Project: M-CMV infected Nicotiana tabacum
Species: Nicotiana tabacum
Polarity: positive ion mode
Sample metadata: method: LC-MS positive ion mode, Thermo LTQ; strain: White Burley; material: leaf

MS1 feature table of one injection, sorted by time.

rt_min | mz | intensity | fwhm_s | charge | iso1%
4.19 | 294.0 | 5.0e4 | 2 | - | -
4.19 | 241.2 | 2.5e4 | 3 | - | -
4.19 | 412.4 | 2.2e4 | 2 | - | -
4.19 | 293.3 | 1.2e4 | 4 | - | -
4.19 | 535.9 | 1.1e4 | 3 | - | -
4.19 | 416.4 | 1.0e4 | 3 | - | -
4.20 | 483.1 | 5.0e4 | 3 | 1 | 26
4.20 | 353.3 | 2.6e4 | 2 | 1 | 23
4.20 | 606.1 | 2.4e4 | 2 | 1 | 49
4.20 | 505.5 | 2.0e4 | 3 | 1 | 44
4.20 | 805.3 | 1.9e4 | 3 | 1 | 60
4.20 | 611.4 | 1.8e4 | 2 | 1 | 41
4.20 | 155.1 | 1.2e4 | 60 | - | -
4.20 | 482.4 | 1.1e4 | 3 | - | -
4.20 | 300.2 | 1.6e4 | 3 | - | -
4.20 | 331.3 | 1.3e4 | 6 | - | -
4.20 | 368.3 | 1.2e4 | 3 | - | -
4.20 | 537.4 | 1.1e4 | 3 | - | -
4.20 | 329.3 | 1.1e4 | 3 | - | -
4.20 | 369.3 | 1.1e4 | 2 | - | -
4.20 | 666.0 | 9.9e3 | 3 | - | -
4.21 | 407.3 | 5.6e4 | 2 | 1 | 23
4.21 | 207.2 | 3.7e4 | 3 | - | -
4.21 | 837.4 | 1.4e4 | 3 | - | -
4.21 | 286.3 | 1.3e4 | 7 | - | -
4.22 | 218.1 | 3.1e4 | 2 | - | -
4.22 | 402.2 | 2.4e4 | 2 | 1 | 25
4.22 | 341.5 | 2.3e4 | 3 | - | -
4.22 | 433.3 | 1.2e4 | 3 | - | -
4.22 | 461.5 | 1.1e4 | 6 | - | -
4.22 | 226.2 | 1.9e4 | 3 | - | -
4.22 | 240.2 | 1.5e4 | 5 | - | -
4.22 | 361.4 | 1.1e4 | 4 | - | -
4.22 | 522.2 | 1.1e4 | 6 | - | -
4.23 | 193.3 | 1.9e4 | 3 | - | -
4.23 | 523.4 | 1.6e4 | 3 | 1 | 39
4.23 | 522.4 | 1.5e4 | 2 | - | -
4.23 | 446.4 | 1.4e4 | 3 | 1 | 44
4.24 | 250.1 | 4.8e4 | 2 | - | -
4.24 | 187.1 | 3.9e4 | 2 | - | -
4.24 | 390.2 | 3.3e4 | 3 | - | -
4.24 | 255.2 | 2.0e4 | 2 | - | -
4.25 | 344.3 | 1.3e4 | 5 | - | -
4.25 | 327.3 | 1.3e4 | 3 | - | -
4.25 | 376.4 | 1.0e4 | 7 | - | -
4.25 | 259.2 | 9.9e3 | 9 | - | -
4.25 | 309.2 | 3.7e4 | 2 | - | -
4.25 | 260.2 | 2.0e4 | 2 | - | -
4.25 | 375.4 | 1.3e4 | 3 | - | -
4.25 | 113.1 | 1.0e4 | 15 | - | -
4.26 | 238.2 | 3.1e4 | 2 | - | -
4.26 | 367.4 | 1.3e4 | 10 | - | -
4.27 | 362.1 | 2.8e4 | 3 | - | -
4.27 | 294.5 | 1.2e4 | 5 | - | -
4.27 | 266.2 | 1.2e4 | 20 | - | -
4.28 | 160.2 | 1.5e4 | 52 | - | -
4.28 | 237.2 | 1.5e4 | 4 | - | -
4.28 | 954.5 | 2.7e4 | 2 | 1 | 63
4.28 | 433.3 | 2.4e4 | 2 | - | -
4.28 | 346.3 | 1.4e4 | 4 | - | -
4.28 | 645.5 | 1.3e4 | 2 | - | -
4.28 | 640.2 | 1.2e4 | 2 | 1 | 43
4.28 | 144.1 | 1.1e4 | 30 | - | -
4.28 | 428.4 | 1.0e4 | 8 | - | -
4.29 | 268.1 | 2.5e4 | 3 | - | -
4.29 | 807.5 | 1.5e4 | 2 | 1 | 45
4.29 | 273.3 | 1.2e4 | 3 | - | -
4.30 | 178.1 | 1.3e4 | 7 | - | -
4.31 | 388.2 | 1.5e4 | 2 | - | -
4.31 | 463.2 | 1.1e4 | 6 | - | -
4.32 | 278.5 | 4.6e4 | 4 | - | -
4.32 | 323.3 | 3.0e4 | 2 | - | -
4.32 | 86.3 | 1.9e4 | 6 | - | -
4.32 | 162.1 | 1.2e4 | 24 | - | -
4.32 | 283.2 | 1.2e4 | 4 | - | -
4.33 | 405.3 | 3.0e4 | 2 | - | -
4.33 | 390.3 | 2.5e4 | 2 | - | -
4.33 | 406.3 | 2.1e4 | 2 | - | -
4.33 | 520.1 | 1.7e4 | 3 | 1 | 41
4.33 | 334.4 | 1.4e4 | 3 | - | -
4.33 | 525.6 | 1.4e4 | 5 | - | -
4.33 | 315.4 | 1.5e4 | 3 | - | -
4.33 | 525.3 | 1.4e4 | 4 | - | -
4.34 | 493.3 | 3.9e4 | 2 | 1 | 48
4.34 | 381.4 | 3.4e4 | 2 | - | -
4.34 | 303.5 | 2.1e4 | 17 | - | -
4.34 | 300.3 | 1.8e4 | 3 | - | -
4.34 | 382.4 | 1.4e4 | 3 | - | -
4.34 | 404.3 | 1.4e4 | 4 | - | -
4.34 | 337.2 | 1.3e4 | 4 | - | -
4.35 | 190.0 | 4.8e4 | 2 | - | -
4.35 | 358.4 | 2.4e4 | 3 | - | -
4.35 | 286.3 | 1.6e4 | 7 | - | -
4.35 | 194.3 | 1.4e4 | 4 | - | -
4.35 | 258.3 | 1.2e4 | 4 | - | -
4.35 | 285.3 | 1.2e4 | 5 | - | -
4.35 | 351.6 | 1.1e4 | 7 | - | -
4.36 | 352.1 | 2.7e4 | 3 | - | -
4.36 | 331.3 | 2.2e4 | 2 | 1 | 37
4.36 | 330.3 | 2.1e4 | 3 | - | -
4.36 | 312.3 | 1.2e4 | 2 | - | -
4.37 | 357.3 | 3.3e4 | 2 | - | -
4.37 | 189.1 | 2.2e4 | 8 | - | -
4.37 | 377.3 | 2.1e4 | 2 | 1 | 38
4.37 | 422.4 | 1.9e4 | 2 | - | -
4.37 | 423.4 | 9.9e3 | 3 | - | -
4.38 | 233.4 | 1.2e4 | 4 | - | -
4.38 | 606.3 | 1.2e4 | 4 | - | -
4.39 | 220.2 | 4.6e4 | 2 | - | -
4.39 | 225.2 | 2.5e4 | 3 | - | -
4.39 | 222.2 | 2.3e4 | 3 | - | -
4.39 | 221.2 | 1.4e4 | 13 | - | -
4.39 | 523.4 | 1.1e4 | 6 | - | -
4.40 | 129.1 | 2.2e4 | 26 | - | -
4.40 | 138.1 | 1.1e4 | 27 | - | -
4.40 | 492.4 | 1.1e4 | 2 | - | -
4.40 | 514.5 | 1.1e4 | 4 | - | -
4.41 | 338.3 | 1.0e4 | 3 | - | -
4.42 | 386.4 | 1.4e4 | 2 | - | -
4.43 | 842.6 | 1.7e4 | 4 | - | -
4.43 | 387.4 | 9.9e3 | 7 | - | -
4.44 | 482.5 | 2.0e4 | 6 | - | -
4.44 | 505.4 | 1.5e4 | 5 | - | -
4.45 | 587.4 | 1.7e4 | 4 | - | -
4.45 | 448.3 | 1.7e4 | 5 | - | -
4.45 | 829.5 | 5.5e4 | 4 | 1 | 56
4.45 | 407.4 | 1.9e4 | 4 | - | -
4.45 | 420.4 | 1.3e4 | 2 | - | -
4.46 | 374.3 | 2.9e4 | 2 | - | -
4.46 | 483.2 | 2.8e4 | 5 | 1 | 31
4.46 | 407.5 | 1.9e4 | 3 | - | -
4.46 | 107.0 | 1.6e4 | 36 | - | -
4.46 | 582.2 | 1.5e4 | 3 | - | -
4.46 | 502.4 | 1.0e4 | 7 | - | -
4.47 | 346.1 | 1.8e4 | 2 | - | -
4.47 | 351.3 | 1.2e4 | 3 | - | -
4.47 | 292.3 | 1.1e4 | 6 | - | -
4.47 | 427.4 | 1.1e4 | 6 | - | -
4.47 | 589.4 | 1.1e4 | 2 | - | -
4.47 | 541.4 | 1.0e4 | 4 | - | -
4.48 | 954.5 | 3.5e4 | 2 | 1 | 58
4.48 | 433.4 | 3.4e4 | 2 | - | -
4.48 | 411.2 | 1.8e4 | 2 | - | -
4.48 | 579.2 | 1.1e4 | 10 | - | -
4.49 | 179.3 | 2.0e4 | 11 | - | -
4.49 | 598.3 | 3.7e4 | 2 | 1 | 33
4.49 | 603.4 | 1.9e4 | 3 | 1 | 51
4.49 | 328.3 | 1.5e4 | 3 | - | -
4.49 | 465.4 | 1.4e4 | 2 | - | -
4.49 | 464.3 | 1.3e4 | 5 | - | -
4.49 | 639.4 | 1.0e4 | 4 | - | -
4.50 | 637.5 | 1.9e4 | 2 | - | -
4.50 | 310.3 | 1.8e4 | 3 | - | -
4.50 | 307.3 | 1.7e4 | 3 | - | -
4.50 | 452.2 | 1.6e4 | 2 | - | -
4.50 | 638.4 | 1.4e4 | 3 | - | -
4.50 | 438.2 | 1.4e4 | 2 | - | -
4.50 | 314.3 | 1.3e4 | 6 | - | -
4.50 | 466.3 | 1.2e4 | 7 | - | -
4.50 | 593.5 | 1.0e4 | 5 | - | -
4.51 | 305.3 | 4.1e4 | 3 | 1 | 29
4.51 | 291.1 | 4.0e4 | 2 | - | -
4.51 | 313.3 | 2.0e4 | 3 | - | -
4.51 | 422.2 | 1.8e4 | 6 | 1 | 46
4.52 | 363.3 | 4.8e4 | 2 | 1 | 32
4.52 | 323.2 | 1.3e4 | 5 | - | -
4.52 | 340.4 | 1.2e4 | 4 | - | -
4.52 | 536.1 | 1.1e4 | 5 | - | -
4.52 | 385.3 | 1.1e4 | 8 | - | -
4.52 | 176.1 | 1.0e4 | 23 | - | -
4.52 | 370.4 | 1.2e4 | 6 | - | -
4.52 | 556.3 | 9.9e3 | 5 | - | -
4.53 | 399.4 | 4.1e4 | 2 | - | -
4.53 | 523.4 | 2.8e4 | 3 | - | -
4.53 | 524.4 | 2.6e4 | 2 | - | -
4.53 | 220.1 | 1.8e4 | 3 | - | -
4.53 | 393.6 | 1.7e4 | 4 | - | -
4.53 | 525.4 | 1.6e4 | 2 | - | -
4.53 | 413.4 | 1.5e4 | 23 | - | -
4.54 | 293.3 | 2.6e4 | 3 | - | -
4.54 | 522.4 | 1.3e4 | 5 | - | -
4.54 | 545.4 | 1.1e4 | 4 | - | -
4.55 | 425.3 | 4.0e4 | 2 | 1 | 33
4.55 | 230.2 | 3.5e4 | 2 | - | -
4.55 | 402.5 | 2.2e4 | 2 | - | -
4.55 | 92.4 | 1.6e4 | 3 | - | -
4.55 | 252.2 | 1.3e4 | 3 | - | -
4.55 | 574.4 | 1.7e4 | 3 | - | -
4.55 | 408.3 | 1.3e4 | 5 | - | -
4.55 | 332.3 | 1.2e4 | 9 | - | -
4.55 | 579.5 | 1.1e4 | 3 | - | -
4.56 | 420.3 | 3.7e4 | 2 | 1 | 28
4.56 | 379.3 | 3.1e4 | 2 | - | -
4.57 | 823.4 | 1.2e4 | 2 | 1 | 68
4.57 | 543.0 | 1.2e4 | 3 | - | -
4.57 | 443.4 | 1.0e4 | 4 | - | -
4.57 | 453.4 | 4.7e4 | 2 | 1 | 38
4.57 | 498.4 | 1.0e4 | 3 | 1 | 43
4.58 | 377.3 | 1.9e4 | 3 | 1 | 37
4.59 | 214.2 | 2.5e4 | 2 | - | -
